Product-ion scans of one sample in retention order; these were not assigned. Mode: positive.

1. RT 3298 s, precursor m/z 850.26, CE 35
# BIG PEAKS (> 50 %)
355.09, 814.53
# MID-SIZE PEAKS (15–50 %)
281.13, 429.03, 444.87, 371.04, 831.55, 502.74, 830.50, 341.14

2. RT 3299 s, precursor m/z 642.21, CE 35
# BIG PEAKS (> 50 %)
370.91, 355.16
# MID-SIZE PEAKS (15–50 %)
444.98, 267.07, 429.12, 223.07
# SMALL PEAKS (≤ 15 %)
207.08, 281.12, 341.04, 623.27

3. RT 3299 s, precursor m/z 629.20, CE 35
# BIG PEAKS (> 50 %)
610.41, 611.38
# MID-SIZE PEAKS (15–50 %)
596.84, 592.32, 593.48, 576.48, 583.49, 613.43, 371.10, 415.43

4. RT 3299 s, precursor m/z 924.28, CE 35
# BIG PEAKS (> 50 %)
429.07, 355.13, 888.51
# MID-SIZE PEAKS (15–50 %)
341.01, 281.05, 371.02, 325.08
# SMALL PEAKS (≤ 15 %)
887.67, 445.03, 267.13

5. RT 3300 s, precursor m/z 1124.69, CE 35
# BIG PEAKS (> 50 %)
1066.61, 1065.63
# MID-SIZE PEAKS (15–50 %)
1106.62
# SMALL PEAKS (≤ 15 %)
1105.64, 995.65, 1067.61, 994.64

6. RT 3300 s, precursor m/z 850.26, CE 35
# BIG PEAKS (> 50 %)
355.11, 814.64
# MID-SIZE PEAKS (15–50 %)
281.14, 502.90, 371.09, 267.03, 830.60, 444.96, 831.49
# SMALL PEAKS (≤ 15 %)
341.10

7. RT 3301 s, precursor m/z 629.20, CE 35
# BIG PEAKS (> 50 %)
610.50, 611.41
# MID-SIZE PEAKS (15–50 %)
593.57, 436.30, 592.48, 415.22, 571.14, 585.54, 583.55, 596.55

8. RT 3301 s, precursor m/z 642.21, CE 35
# BIG PEAKS (> 50 %)
370.95, 355.14
# MID-SIZE PEAKS (15–50 %)
444.88, 267.09, 429.12, 223.12
# SMALL PEAKS (≤ 15 %)
207.05, 281.12, 341.02, 297.03

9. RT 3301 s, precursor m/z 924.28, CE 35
# BIG PEAKS (> 50 %)
429.04, 355.05
# MID-SIZE PEAKS (15–50 %)
888.64, 341.01, 371.08, 325.16, 445.08, 502.84
# SMALL PEAKS (≤ 15 %)
281.10, 887.89

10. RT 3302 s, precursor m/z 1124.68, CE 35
# BIG PEAKS (> 50 %)
1065.65, 1066.63
# MID-SIZE PEAKS (15–50 %)
1105.65, 1106.68
# SMALL PEAKS (≤ 15 %)
994.65, 995.63

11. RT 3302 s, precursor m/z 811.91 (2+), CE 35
# BIG PEAKS (> 50 %)
736.86
# MID-SIZE PEAKS (15–50 %)
680.29, 737.58, 788.58, 1165.55, 666.26
# SMALL PEAKS (≤ 15 %)
681.11, 722.85, 794.10, 1164.54

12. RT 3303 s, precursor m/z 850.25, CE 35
# BIG PEAKS (> 50 %)
826.52
# MID-SIZE PEAKS (15–50 %)
832.32, 830.35
# SMALL PEAKS (≤ 15 %)
831.41, 710.87, 825.15, 827.66, 583.33, 775.82, 817.42

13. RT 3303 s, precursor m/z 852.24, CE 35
# BIG PEAKS (> 50 %)
834.27, 831.12, 810.55, 829.58, 821.02, 682.82, 833.31, 841.53
# MID-SIZE PEAKS (15–50 %)
778.37, 806.23

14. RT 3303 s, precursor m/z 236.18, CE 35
# BIG PEAKS (> 50 %)
86.10, 87.11

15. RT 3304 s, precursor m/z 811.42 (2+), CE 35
# BIG PEAKS (> 50 %)
736.56
# MID-SIZE PEAKS (15–50 %)
680.12, 737.50, 788.17, 1164.58
# SMALL PEAKS (≤ 15 %)
666.05, 722.58, 1165.53, 1065.52, 681.09

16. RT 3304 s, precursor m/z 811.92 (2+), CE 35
# BIG PEAKS (> 50 %)
736.80
# MID-SIZE PEAKS (15–50 %)
680.26, 737.49, 788.59, 681.03, 1165.54, 723.04
# SMALL PEAKS (≤ 15 %)
794.02, 666.23, 802.20

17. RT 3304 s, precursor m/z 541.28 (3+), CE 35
# BIG PEAKS (> 50 %)
736.55
# MID-SIZE PEAKS (15–50 %)
491.38
# SMALL PEAKS (≤ 15 %)
509.70, 737.41, 525.59, 680.11

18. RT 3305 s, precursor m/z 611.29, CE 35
# BIG PEAKS (> 50 %)
449.26, 398.29
# MID-SIZE PEAKS (15–50 %)
448.25, 397.29, 578.30, 450.23
# SMALL PEAKS (≤ 15 %)
195.06, 399.28, 366.25, 437.17

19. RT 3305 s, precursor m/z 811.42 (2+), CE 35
# BIG PEAKS (> 50 %)
737.01, 736.31, 680.08
# MID-SIZE PEAKS (15–50 %)
1164.55, 788.17, 722.69, 1165.60, 681.04
# SMALL PEAKS (≤ 15 %)
793.19, 665.78

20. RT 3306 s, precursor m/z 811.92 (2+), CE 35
# BIG PEAKS (> 50 %)
736.76
# MID-SIZE PEAKS (15–50 %)
680.26, 737.55, 681.06, 1165.61, 723.04, 788.41
# SMALL PEAKS (≤ 15 %)
793.70, 666.55, 1066.49

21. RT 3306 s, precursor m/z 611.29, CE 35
# BIG PEAKS (> 50 %)
398.26, 449.25
# MID-SIZE PEAKS (15–50 %)
397.25, 448.18, 578.24, 450.37, 399.27
# SMALL PEAKS (≤ 15 %)
437.13, 195.03, 579.29

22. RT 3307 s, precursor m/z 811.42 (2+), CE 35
# BIG PEAKS (> 50 %)
736.56
# MID-SIZE PEAKS (15–50 %)
680.10, 737.53, 1164.57
# SMALL PEAKS (≤ 15 %)
788.17, 722.67, 1165.56, 681.02, 665.82, 801.61

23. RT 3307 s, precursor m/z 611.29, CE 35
# BIG PEAKS (> 50 %)
449.20, 398.23
# MID-SIZE PEAKS (15–50 %)
448.18, 397.23, 578.18, 450.24, 399.18, 437.18
# SMALL PEAKS (≤ 15 %)
195.13, 366.25

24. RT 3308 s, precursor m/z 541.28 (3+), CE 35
# BIG PEAKS (> 50 %)
736.31, 736.97
# MID-SIZE PEAKS (15–50 %)
491.50, 509.82
# SMALL PEAKS (≤ 15 %)
525.77, 680.20, 497.68, 582.85

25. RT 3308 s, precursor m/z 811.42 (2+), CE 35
# BIG PEAKS (> 50 %)
736.35, 737.06, 680.09
# MID-SIZE PEAKS (15–50 %)
1164.56, 787.95, 722.68
# SMALL PEAKS (≤ 15 %)
1165.56, 788.61, 666.57, 665.78

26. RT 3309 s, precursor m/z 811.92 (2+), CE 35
# BIG PEAKS (> 50 %)
736.94
# MID-SIZE PEAKS (15–50 %)
680.24
# SMALL PEAKS (≤ 15 %)
681.00, 1165.60, 666.40, 788.36, 722.84, 737.98, 789.03, 1164.55

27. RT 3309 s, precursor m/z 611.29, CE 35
# BIG PEAKS (> 50 %)
449.22, 398.26
# MID-SIZE PEAKS (15–50 %)
397.22, 448.17, 578.24, 450.24, 399.36
# SMALL PEAKS (≤ 15 %)
195.11, 437.17, 366.18

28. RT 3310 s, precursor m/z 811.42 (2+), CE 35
# BIG PEAKS (> 50 %)
737.08, 736.35, 680.07
# MID-SIZE PEAKS (15–50 %)
1164.52, 666.10, 788.13, 680.97, 722.61, 1165.60
# SMALL PEAKS (≤ 15 %)
788.96

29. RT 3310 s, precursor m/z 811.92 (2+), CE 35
# BIG PEAKS (> 50 %)
736.84, 680.45
# MID-SIZE PEAKS (15–50 %)
737.58, 788.58, 1165.60
# SMALL PEAKS (≤ 15 %)
666.54, 722.83, 1164.63, 794.14, 802.20

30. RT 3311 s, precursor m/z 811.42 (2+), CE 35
# BIG PEAKS (> 50 %)
736.58, 680.10
# MID-SIZE PEAKS (15–50 %)
737.51, 1164.53
# SMALL PEAKS (≤ 15 %)
1165.54, 788.57, 787.84, 681.15, 723.07, 666.53

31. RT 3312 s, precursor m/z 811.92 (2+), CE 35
# BIG PEAKS (> 50 %)
736.98
# MID-SIZE PEAKS (15–50 %)
680.26, 788.59, 1165.56
# SMALL PEAKS (≤ 15 %)
681.02, 793.62, 666.24, 722.83, 802.19, 738.03

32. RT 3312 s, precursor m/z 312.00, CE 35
# BIG PEAKS (> 50 %)
284.07, 246.10, 269.91
# MID-SIZE PEAKS (15–50 %)
248.02, 203.92
# SMALL PEAKS (≤ 15 %)
283.14, 247.04, 206.03, 177.00, 211.03

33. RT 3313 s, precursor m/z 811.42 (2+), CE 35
# BIG PEAKS (> 50 %)
736.58
# MID-SIZE PEAKS (15–50 %)
680.13, 788.09, 722.58
# SMALL PEAKS (≤ 15 %)
1164.50, 737.39, 1165.55, 680.97, 666.54, 793.25

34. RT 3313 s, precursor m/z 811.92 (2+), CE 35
# BIG PEAKS (> 50 %)
736.97
# MID-SIZE PEAKS (15–50 %)
680.23, 788.53, 1165.59
# SMALL PEAKS (≤ 15 %)
681.03, 722.87, 666.27, 737.98, 1222.64, 1164.51

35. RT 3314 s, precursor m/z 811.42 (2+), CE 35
# BIG PEAKS (> 50 %)
736.62
# MID-SIZE PEAKS (15–50 %)
680.54, 737.49, 679.78, 1164.54, 788.67
# SMALL PEAKS (≤ 15 %)
666.05, 722.77, 1165.53, 787.86

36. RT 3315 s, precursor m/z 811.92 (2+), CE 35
# BIG PEAKS (> 50 %)
736.79, 680.44
# MID-SIZE PEAKS (15–50 %)
737.54, 788.59, 1165.55
# SMALL PEAKS (≤ 15 %)
722.91, 666.28, 793.73, 802.21, 1164.56

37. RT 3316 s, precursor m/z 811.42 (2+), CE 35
# BIG PEAKS (> 50 %)
736.53, 680.10
# MID-SIZE PEAKS (15–50 %)
737.55, 788.10
# SMALL PEAKS (≤ 15 %)
1164.49, 722.60, 681.03, 1165.60, 793.31, 665.74

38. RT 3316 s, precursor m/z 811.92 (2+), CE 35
# BIG PEAKS (> 50 %)
736.96
# MID-SIZE PEAKS (15–50 %)
680.24, 788.58, 681.05
# SMALL PEAKS (≤ 15 %)
666.41, 1165.57, 738.13, 722.79, 1222.52, 793.64

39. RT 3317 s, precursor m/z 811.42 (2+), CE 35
# BIG PEAKS (> 50 %)
736.59
# MID-SIZE PEAKS (15–50 %)
680.60, 679.79, 737.47, 788.15
# SMALL PEAKS (≤ 15 %)
666.11, 722.68, 1164.54, 1165.55, 794.12

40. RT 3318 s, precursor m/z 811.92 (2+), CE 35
# BIG PEAKS (> 50 %)
736.82, 680.42
# MID-SIZE PEAKS (15–50 %)
737.51, 788.58, 1165.57
# SMALL PEAKS (≤ 15 %)
666.21, 722.82, 793.60, 802.16, 1164.56

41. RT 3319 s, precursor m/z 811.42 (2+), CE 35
# BIG PEAKS (> 50 %)
737.00, 736.32
# MID-SIZE PEAKS (15–50 %)
679.89, 680.56, 788.13, 1164.55, 722.62, 1165.59, 665.99
# SMALL PEAKS (≤ 15 %)
793.17

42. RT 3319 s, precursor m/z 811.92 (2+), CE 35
# BIG PEAKS (> 50 %)
736.80, 680.45
# MID-SIZE PEAKS (15–50 %)
737.52, 788.56, 1165.58
# SMALL PEAKS (≤ 15 %)
723.01, 666.21, 802.31, 1164.55, 1066.48

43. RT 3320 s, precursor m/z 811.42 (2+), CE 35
# BIG PEAKS (> 50 %)
736.58
# MID-SIZE PEAKS (15–50 %)
680.59, 679.85, 737.58
# SMALL PEAKS (≤ 15 %)
788.72, 1164.55, 722.60, 1165.52, 787.86, 665.92

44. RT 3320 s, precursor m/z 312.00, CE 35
# BIG PEAKS (> 50 %)
284.04, 246.09, 269.86
# MID-SIZE PEAKS (15–50 %)
248.03, 283.17, 204.00, 247.04
# SMALL PEAKS (≤ 15 %)
206.02, 210.05, 211.07

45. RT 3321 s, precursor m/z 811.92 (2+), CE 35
# BIG PEAKS (> 50 %)
736.82
# MID-SIZE PEAKS (15–50 %)
680.28, 737.59, 1165.60, 788.38, 681.02
# SMALL PEAKS (≤ 15 %)
723.00, 666.61, 789.23, 793.71

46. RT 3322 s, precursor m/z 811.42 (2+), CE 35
# BIG PEAKS (> 50 %)
736.64
# MID-SIZE PEAKS (15–50 %)
680.52, 737.48, 679.82, 666.09
# SMALL PEAKS (≤ 15 %)
722.60, 1165.52, 788.20, 1164.50, 793.15

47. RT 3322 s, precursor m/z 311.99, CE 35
# BIG PEAKS (> 50 %)
284.03, 246.09
# MID-SIZE PEAKS (15–50 %)
269.91, 248.03, 203.99
# SMALL PEAKS (≤ 15 %)
247.05, 206.06, 177.05, 283.12, 210.06

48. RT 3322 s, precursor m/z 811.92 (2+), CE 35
# BIG PEAKS (> 50 %)
736.81, 680.47
# MID-SIZE PEAKS (15–50 %)
737.53, 788.56, 1165.57
# SMALL PEAKS (≤ 15 %)
723.06, 666.29, 793.66, 1164.58, 1222.54

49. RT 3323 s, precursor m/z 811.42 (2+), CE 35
# BIG PEAKS (> 50 %)
736.30, 737.00, 680.53
# MID-SIZE PEAKS (15–50 %)
679.81, 788.14, 722.62, 1164.53, 666.09, 1165.60
# SMALL PEAKS (≤ 15 %)
1065.52

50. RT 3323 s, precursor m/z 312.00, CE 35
# BIG PEAKS (> 50 %)
283.97, 246.01
# MID-SIZE PEAKS (15–50 %)
269.96, 248.02, 204.05
# SMALL PEAKS (≤ 15 %)
247.04, 206.02, 211.04, 177.04, 249.10

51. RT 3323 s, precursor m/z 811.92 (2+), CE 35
# BIG PEAKS (> 50 %)
737.02
# MID-SIZE PEAKS (15–50 %)
680.25, 681.01
# SMALL PEAKS (≤ 15 %)
788.40, 1165.58, 737.99, 722.86, 666.53, 789.07, 793.72

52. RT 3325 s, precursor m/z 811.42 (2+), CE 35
# BIG PEAKS (> 50 %)
736.58
# MID-SIZE PEAKS (15–50 %)
680.11, 737.51, 1164.54
# SMALL PEAKS (≤ 15 %)
666.12, 1165.57, 788.77, 722.56, 787.85, 680.96

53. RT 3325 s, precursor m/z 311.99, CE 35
# BIG PEAKS (> 50 %)
283.99, 246.03, 269.91
# MID-SIZE PEAKS (15–50 %)
248.04, 203.92
# SMALL PEAKS (≤ 15 %)
247.01, 205.94, 283.11, 177.05, 211.10

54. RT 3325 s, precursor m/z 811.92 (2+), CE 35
# BIG PEAKS (> 50 %)
736.95
# MID-SIZE PEAKS (15–50 %)
680.24, 681.00
# SMALL PEAKS (≤ 15 %)
788.35, 1165.55, 737.95, 793.77, 722.85, 666.19, 788.98

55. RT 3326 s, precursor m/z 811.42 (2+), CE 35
# BIG PEAKS (> 50 %)
737.02, 736.34, 680.07
# MID-SIZE PEAKS (15–50 %)
1164.53, 788.07, 722.67, 1165.58, 666.56, 1065.46, 681.07

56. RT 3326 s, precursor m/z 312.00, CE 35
# BIG PEAKS (> 50 %)
283.95, 246.03, 269.92
# MID-SIZE PEAKS (15–50 %)
248.16, 203.99
# SMALL PEAKS (≤ 15 %)
247.19, 206.13, 249.16, 210.14, 209.16

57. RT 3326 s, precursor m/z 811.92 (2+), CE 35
# BIG PEAKS (> 50 %)
736.78
# MID-SIZE PEAKS (15–50 %)
680.26, 737.42, 1165.57, 681.04, 722.95
# SMALL PEAKS (≤ 15 %)
666.38, 788.36, 789.07, 738.13

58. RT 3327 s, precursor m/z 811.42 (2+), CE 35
# BIG PEAKS (> 50 %)
736.58
# MID-SIZE PEAKS (15–50 %)
679.82, 680.43, 737.51, 788.10, 1164.58
# SMALL PEAKS (≤ 15 %)
722.70, 666.02, 1165.55, 681.17

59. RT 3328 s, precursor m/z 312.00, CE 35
# BIG PEAKS (> 50 %)
284.00, 246.04, 269.93
# MID-SIZE PEAKS (15–50 %)
248.06, 203.97
# SMALL PEAKS (≤ 15 %)
247.12, 206.00, 177.06, 211.09, 210.07

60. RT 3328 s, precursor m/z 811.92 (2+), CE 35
# BIG PEAKS (> 50 %)
736.79, 680.29
# MID-SIZE PEAKS (15–50 %)
737.52, 788.64, 1165.56, 723.00, 666.28
# SMALL PEAKS (≤ 15 %)
680.97, 794.06, 802.29

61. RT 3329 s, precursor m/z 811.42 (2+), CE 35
# BIG PEAKS (> 50 %)
737.08, 736.32, 680.13
# MID-SIZE PEAKS (15–50 %)
788.08, 1164.55, 722.65, 666.10
# SMALL PEAKS (≤ 15 %)
1165.56, 793.66, 681.07

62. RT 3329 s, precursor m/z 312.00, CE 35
# BIG PEAKS (> 50 %)
284.11, 246.04, 269.92
# MID-SIZE PEAKS (15–50 %)
248.04, 283.16, 247.08, 204.01
# SMALL PEAKS (≤ 15 %)
206.02, 269.04, 211.06

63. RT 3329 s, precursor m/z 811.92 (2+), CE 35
# BIG PEAKS (> 50 %)
736.84
# MID-SIZE PEAKS (15–50 %)
680.32, 737.61, 788.52, 1165.53, 681.09
# SMALL PEAKS (≤ 15 %)
722.86, 666.26, 1222.57, 794.12

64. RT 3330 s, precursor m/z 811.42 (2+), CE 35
# BIG PEAKS (> 50 %)
736.59
# MID-SIZE PEAKS (15–50 %)
679.81, 680.51, 737.50, 788.14, 1164.56
# SMALL PEAKS (≤ 15 %)
666.08, 722.60, 1165.59, 1065.53

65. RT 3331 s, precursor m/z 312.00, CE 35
# BIG PEAKS (> 50 %)
284.04, 246.05, 269.99
# MID-SIZE PEAKS (15–50 %)
248.05, 204.01, 283.11, 247.02
# SMALL PEAKS (≤ 15 %)
206.02, 245.20, 269.05

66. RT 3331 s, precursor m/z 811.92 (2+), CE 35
# BIG PEAKS (> 50 %)
736.84
# MID-SIZE PEAKS (15–50 %)
680.32, 737.58, 788.54, 1165.56, 723.05
# SMALL PEAKS (≤ 15 %)
681.12, 666.22, 793.70, 802.22

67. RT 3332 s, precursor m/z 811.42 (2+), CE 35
# BIG PEAKS (> 50 %)
736.35, 737.06, 680.10
# MID-SIZE PEAKS (15–50 %)
788.09, 1164.55, 722.63
# SMALL PEAKS (≤ 15 %)
680.98, 1165.57, 666.51, 665.77

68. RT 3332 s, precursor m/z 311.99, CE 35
# BIG PEAKS (> 50 %)
284.00, 246.06, 269.95
# MID-SIZE PEAKS (15–50 %)
248.06, 203.98
# SMALL PEAKS (≤ 15 %)
247.12, 283.14, 205.98, 211.08, 176.92

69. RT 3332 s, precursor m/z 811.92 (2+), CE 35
# BIG PEAKS (> 50 %)
737.08
# MID-SIZE PEAKS (15–50 %)
680.27, 788.51, 1165.53, 736.41
# SMALL PEAKS (≤ 15 %)
680.92, 722.83, 666.44, 793.72, 738.01

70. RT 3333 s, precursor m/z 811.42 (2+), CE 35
# BIG PEAKS (> 50 %)
736.64
# MID-SIZE PEAKS (15–50 %)
680.08, 1164.52, 737.63
# SMALL PEAKS (≤ 15 %)
722.67, 666.17, 788.63, 1165.45, 793.32, 680.89

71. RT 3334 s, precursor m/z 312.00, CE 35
# BIG PEAKS (> 50 %)
284.02, 246.07, 269.90
# MID-SIZE PEAKS (15–50 %)
248.04, 203.98, 247.03, 283.05
# SMALL PEAKS (≤ 15 %)
205.98, 245.21, 211.09

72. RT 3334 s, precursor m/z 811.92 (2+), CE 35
# BIG PEAKS (> 50 %)
736.79, 680.26
# MID-SIZE PEAKS (15–50 %)
737.52, 1165.57, 681.07, 788.36
# SMALL PEAKS (≤ 15 %)
722.82, 666.28, 793.63, 789.07

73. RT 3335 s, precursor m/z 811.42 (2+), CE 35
# BIG PEAKS (> 50 %)
736.58
# MID-SIZE PEAKS (15–50 %)
679.86, 680.60, 1164.52, 788.15, 737.49
# SMALL PEAKS (≤ 15 %)
722.67, 666.10, 1165.56, 1065.53

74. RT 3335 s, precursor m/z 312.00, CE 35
# BIG PEAKS (> 50 %)
284.01, 246.04, 269.92
# MID-SIZE PEAKS (15–50 %)
248.05, 204.03, 247.11
# SMALL PEAKS (≤ 15 %)
206.04, 283.31, 211.09, 176.92

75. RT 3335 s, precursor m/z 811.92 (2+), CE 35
# BIG PEAKS (> 50 %)
736.85
# MID-SIZE PEAKS (15–50 %)
680.26, 737.61, 681.02, 1165.58
# SMALL PEAKS (≤ 15 %)
788.30, 666.62, 789.01, 793.62, 722.85

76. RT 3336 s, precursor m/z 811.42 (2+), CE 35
# BIG PEAKS (> 50 %)
737.03, 736.31, 680.08
# MID-SIZE PEAKS (15–50 %)
788.09, 1164.56, 666.09, 1165.56, 722.66, 680.96
# SMALL PEAKS (≤ 15 %)
793.23

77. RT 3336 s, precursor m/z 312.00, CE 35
# BIG PEAKS (> 50 %)
284.00, 245.99, 269.88
# MID-SIZE PEAKS (15–50 %)
248.05, 204.01
# SMALL PEAKS (≤ 15 %)
247.00, 206.09, 282.98, 210.16, 211.15

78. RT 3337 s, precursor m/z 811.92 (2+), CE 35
# BIG PEAKS (> 50 %)
736.85
# MID-SIZE PEAKS (15–50 %)
680.28, 737.60, 788.59, 1165.61, 681.03
# SMALL PEAKS (≤ 15 %)
666.28, 722.82, 802.15, 1066.55

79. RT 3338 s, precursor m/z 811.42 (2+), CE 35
# BIG PEAKS (> 50 %)
736.60
# MID-SIZE PEAKS (15–50 %)
680.09, 1164.48, 737.58, 788.09
# SMALL PEAKS (≤ 15 %)
681.01, 665.76, 722.37, 666.59, 1065.46

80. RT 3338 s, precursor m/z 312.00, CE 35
# BIG PEAKS (> 50 %)
283.97, 246.08
# MID-SIZE PEAKS (15–50 %)
269.96, 248.08, 282.91, 203.90, 247.09
# SMALL PEAKS (≤ 15 %)
206.03, 269.08, 211.15

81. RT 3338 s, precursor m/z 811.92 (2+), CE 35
# BIG PEAKS (> 50 %)
736.75, 737.46, 680.27
# MID-SIZE PEAKS (15–50 %)
788.57, 1165.52, 723.00, 680.93, 666.60
# SMALL PEAKS (≤ 15 %)
1164.48, 1166.59

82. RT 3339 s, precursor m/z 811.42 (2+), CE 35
# BIG PEAKS (> 50 %)
737.00, 736.31
# MID-SIZE PEAKS (15–50 %)
680.48, 679.85, 788.10, 1164.65, 722.62, 666.13, 1165.58
# SMALL PEAKS (≤ 15 %)
1221.54

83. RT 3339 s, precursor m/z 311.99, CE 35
# BIG PEAKS (> 50 %)
284.01, 246.03, 269.90
# MID-SIZE PEAKS (15–50 %)
248.12, 203.96
# SMALL PEAKS (≤ 15 %)
247.10, 283.08, 206.07, 249.13, 176.95

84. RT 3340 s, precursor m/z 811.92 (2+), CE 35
# BIG PEAKS (> 50 %)
737.10
# MID-SIZE PEAKS (15–50 %)
680.24, 736.44, 681.03, 1165.55
# SMALL PEAKS (≤ 15 %)
666.44, 788.35, 722.79, 789.03, 737.98

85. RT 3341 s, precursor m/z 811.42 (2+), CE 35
# BIG PEAKS (> 50 %)
736.58
# MID-SIZE PEAKS (15–50 %)
680.51, 679.79, 737.49, 1164.54
# SMALL PEAKS (≤ 15 %)
666.10, 788.57, 787.84, 1165.59, 793.25

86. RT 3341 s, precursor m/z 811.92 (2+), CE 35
# BIG PEAKS (> 50 %)
736.79
# MID-SIZE PEAKS (15–50 %)
680.25, 737.52, 788.51, 681.02, 1165.52
# SMALL PEAKS (≤ 15 %)
722.85, 793.72, 802.28, 666.28

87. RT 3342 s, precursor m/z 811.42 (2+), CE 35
# BIG PEAKS (> 50 %)
736.57
# MID-SIZE PEAKS (15–50 %)
680.49, 679.83, 737.51, 1164.58, 666.08
# SMALL PEAKS (≤ 15 %)
788.60, 787.85, 1065.55, 1165.54

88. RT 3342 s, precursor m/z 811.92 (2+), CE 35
# BIG PEAKS (> 50 %)
736.77, 680.34
# MID-SIZE PEAKS (15–50 %)
737.52, 788.60, 1165.56, 681.12
# SMALL PEAKS (≤ 15 %)
666.49, 723.08, 802.22, 1222.64

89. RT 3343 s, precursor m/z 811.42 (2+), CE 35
# BIG PEAKS (> 50 %)
736.60, 680.12
# MID-SIZE PEAKS (15–50 %)
737.51, 1164.55, 788.14
# SMALL PEAKS (≤ 15 %)
666.12, 1165.54, 681.06, 723.09, 1065.45

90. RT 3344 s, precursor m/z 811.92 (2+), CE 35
# BIG PEAKS (> 50 %)
736.99
# MID-SIZE PEAKS (15–50 %)
680.25, 788.54, 681.05
# SMALL PEAKS (≤ 15 %)
1165.56, 666.20, 722.84, 1164.64, 738.14, 802.19

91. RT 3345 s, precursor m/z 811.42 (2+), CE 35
# BIG PEAKS (> 50 %)
737.02, 736.39, 680.10
# MID-SIZE PEAKS (15–50 %)
788.12, 1164.48, 666.07, 723.00, 1165.51, 681.00
# SMALL PEAKS (≤ 15 %)
793.23

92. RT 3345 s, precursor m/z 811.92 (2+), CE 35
# BIG PEAKS (> 50 %)
736.80
# MID-SIZE PEAKS (15–50 %)
680.30, 737.42, 1165.53, 681.19, 788.34
# SMALL PEAKS (≤ 15 %)
722.85, 666.24, 789.04, 738.02

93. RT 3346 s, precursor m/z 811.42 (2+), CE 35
# BIG PEAKS (> 50 %)
736.59
# MID-SIZE PEAKS (15–50 %)
680.58, 679.77, 788.10, 1164.48
# SMALL PEAKS (≤ 15 %)
737.52, 722.62, 1165.49, 666.56, 665.83

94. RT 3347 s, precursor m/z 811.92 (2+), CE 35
# BIG PEAKS (> 50 %)
736.79
# MID-SIZE PEAKS (15–50 %)
680.27, 737.43, 788.53, 1165.53, 681.02, 723.04
# SMALL PEAKS (≤ 15 %)
666.68, 793.67, 738.06

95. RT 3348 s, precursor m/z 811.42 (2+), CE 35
# BIG PEAKS (> 50 %)
737.13, 736.39, 680.08
# MID-SIZE PEAKS (15–50 %)
788.13, 722.71, 1164.61
# SMALL PEAKS (≤ 15 %)
1165.59, 681.05, 666.61, 793.62

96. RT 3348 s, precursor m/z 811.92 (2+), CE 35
# BIG PEAKS (> 50 %)
736.81
# MID-SIZE PEAKS (15–50 %)
680.28, 737.66, 788.60, 1165.55, 666.45, 680.92
# SMALL PEAKS (≤ 15 %)
1164.51, 802.27, 722.86

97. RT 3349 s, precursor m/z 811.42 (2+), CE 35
# BIG PEAKS (> 50 %)
736.60, 680.12
# MID-SIZE PEAKS (15–50 %)
737.45, 1164.55
# SMALL PEAKS (≤ 15 %)
788.70, 722.57, 793.48, 1165.53, 665.94, 787.86

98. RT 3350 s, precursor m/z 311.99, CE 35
# BIG PEAKS (> 50 %)
283.94, 246.04
# MID-SIZE PEAKS (15–50 %)
269.93, 248.07, 203.92
# SMALL PEAKS (≤ 15 %)
247.11, 206.00, 211.09, 177.04, 210.12

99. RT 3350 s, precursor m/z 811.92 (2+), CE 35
# BIG PEAKS (> 50 %)
736.79, 737.53
# MID-SIZE PEAKS (15–50 %)
680.22, 681.04, 788.33, 1165.55, 723.20
# SMALL PEAKS (≤ 15 %)
666.33, 789.03, 1166.55

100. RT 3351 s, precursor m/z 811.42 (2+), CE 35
# BIG PEAKS (> 50 %)
737.17, 736.31
# MID-SIZE PEAKS (15–50 %)
680.57, 679.88, 1164.59, 788.58, 1165.57
# SMALL PEAKS (≤ 15 %)
787.84, 793.19, 723.00

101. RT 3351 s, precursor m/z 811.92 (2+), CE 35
# BIG PEAKS (> 50 %)
736.81
# MID-SIZE PEAKS (15–50 %)
680.30, 737.50, 681.01, 1165.57, 788.52
# SMALL PEAKS (≤ 15 %)
722.87, 666.26, 802.30, 794.05

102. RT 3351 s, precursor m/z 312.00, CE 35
# BIG PEAKS (> 50 %)
284.03, 269.87, 246.04
# MID-SIZE PEAKS (15–50 %)
248.01, 247.04, 204.00
# SMALL PEAKS (≤ 15 %)
283.26, 205.99, 211.13, 210.19

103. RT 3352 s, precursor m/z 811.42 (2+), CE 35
# BIG PEAKS (> 50 %)
736.58
# MID-SIZE PEAKS (15–50 %)
680.07, 737.50, 1164.57
# SMALL PEAKS (≤ 15 %)
788.67, 787.86, 681.01, 1165.50, 723.16, 1065.49

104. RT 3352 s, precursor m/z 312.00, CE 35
# BIG PEAKS (> 50 %)
284.00, 246.03, 269.88
# MID-SIZE PEAKS (15–50 %)
248.00, 203.99
# SMALL PEAKS (≤ 15 %)
247.03, 206.03, 177.03, 283.03, 249.14

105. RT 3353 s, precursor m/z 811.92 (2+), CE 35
# BIG PEAKS (> 50 %)
736.83
# MID-SIZE PEAKS (15–50 %)
737.51, 680.25, 681.02, 788.44, 1165.49, 723.01
# SMALL PEAKS (≤ 15 %)
793.82, 666.24, 789.10

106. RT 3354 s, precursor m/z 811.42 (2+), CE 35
# BIG PEAKS (> 50 %)
736.56, 680.06
# MID-SIZE PEAKS (15–50 %)
788.15, 737.50, 1164.55
# SMALL PEAKS (≤ 15 %)
722.58, 681.04, 1165.48, 666.57, 665.84

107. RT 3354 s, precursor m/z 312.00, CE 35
# BIG PEAKS (> 50 %)
284.03, 245.96
# MID-SIZE PEAKS (15–50 %)
269.97, 248.10, 203.95, 247.06
# SMALL PEAKS (≤ 15 %)
283.01, 206.12, 211.12, 269.12

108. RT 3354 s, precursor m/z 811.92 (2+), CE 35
# BIG PEAKS (> 50 %)
736.81
# MID-SIZE PEAKS (15–50 %)
680.32, 737.50, 788.55, 1165.52, 722.93, 681.09
# SMALL PEAKS (≤ 15 %)
666.27, 794.21, 1164.56

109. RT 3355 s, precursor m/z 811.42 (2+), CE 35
# BIG PEAKS (> 50 %)
737.02, 736.32, 680.07
# MID-SIZE PEAKS (15–50 %)
1164.53, 788.16, 722.65, 666.03
# SMALL PEAKS (≤ 15 %)
1165.55, 681.06, 793.15

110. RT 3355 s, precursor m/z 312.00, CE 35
# BIG PEAKS (> 50 %)
283.99, 269.99, 246.03
# MID-SIZE PEAKS (15–50 %)
248.13, 203.93
# SMALL PEAKS (≤ 15 %)
247.06, 206.00, 283.02, 211.19, 177.05

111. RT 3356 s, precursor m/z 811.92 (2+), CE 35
# BIG PEAKS (> 50 %)
736.80, 680.48
# MID-SIZE PEAKS (15–50 %)
737.53, 788.55, 1165.58, 723.00
# SMALL PEAKS (≤ 15 %)
666.23, 679.82, 802.27, 1164.56

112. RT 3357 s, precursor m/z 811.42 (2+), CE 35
# BIG PEAKS (> 50 %)
737.02, 736.31, 680.11
# MID-SIZE PEAKS (15–50 %)
1164.51, 788.12, 1165.58
# SMALL PEAKS (≤ 15 %)
722.51, 681.07, 665.86, 1065.45

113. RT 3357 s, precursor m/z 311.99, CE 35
# BIG PEAKS (> 50 %)
284.02, 246.04
# MID-SIZE PEAKS (15–50 %)
270.04, 248.04, 203.96, 247.06
# SMALL PEAKS (≤ 15 %)
283.21, 206.03, 210.15, 177.00

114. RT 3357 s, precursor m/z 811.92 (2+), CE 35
# BIG PEAKS (> 50 %)
736.81
# MID-SIZE PEAKS (15–50 %)
680.33, 737.54, 788.36, 1165.54, 681.10, 666.30
# SMALL PEAKS (≤ 15 %)
722.88, 1164.64, 793.66

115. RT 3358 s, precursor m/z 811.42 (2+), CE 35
# BIG PEAKS (> 50 %)
736.65, 680.11
# MID-SIZE PEAKS (15–50 %)
737.45, 1164.52, 788.14, 666.05
# SMALL PEAKS (≤ 15 %)
722.68, 1165.56, 681.00, 793.22

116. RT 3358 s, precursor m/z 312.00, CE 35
# BIG PEAKS (> 50 %)
283.95, 246.02, 269.94
# MID-SIZE PEAKS (15–50 %)
248.03, 204.05
# SMALL PEAKS (≤ 15 %)
247.15, 206.05, 210.09, 211.14, 176.98

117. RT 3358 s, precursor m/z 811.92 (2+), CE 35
# BIG PEAKS (> 50 %)
736.81, 680.31
# MID-SIZE PEAKS (15–50 %)
737.53, 788.52, 681.10, 1165.59
# SMALL PEAKS (≤ 15 %)
723.07, 666.53, 793.98, 802.26

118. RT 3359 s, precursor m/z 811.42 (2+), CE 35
# BIG PEAKS (> 50 %)
736.63
# MID-SIZE PEAKS (15–50 %)
680.10, 737.51, 1164.58, 788.13
# SMALL PEAKS (≤ 15 %)
722.61, 666.10, 1165.62, 793.20, 681.04

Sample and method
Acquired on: LTQ-FT (Thermo Fisher Scientific)
This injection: blank injection
Project: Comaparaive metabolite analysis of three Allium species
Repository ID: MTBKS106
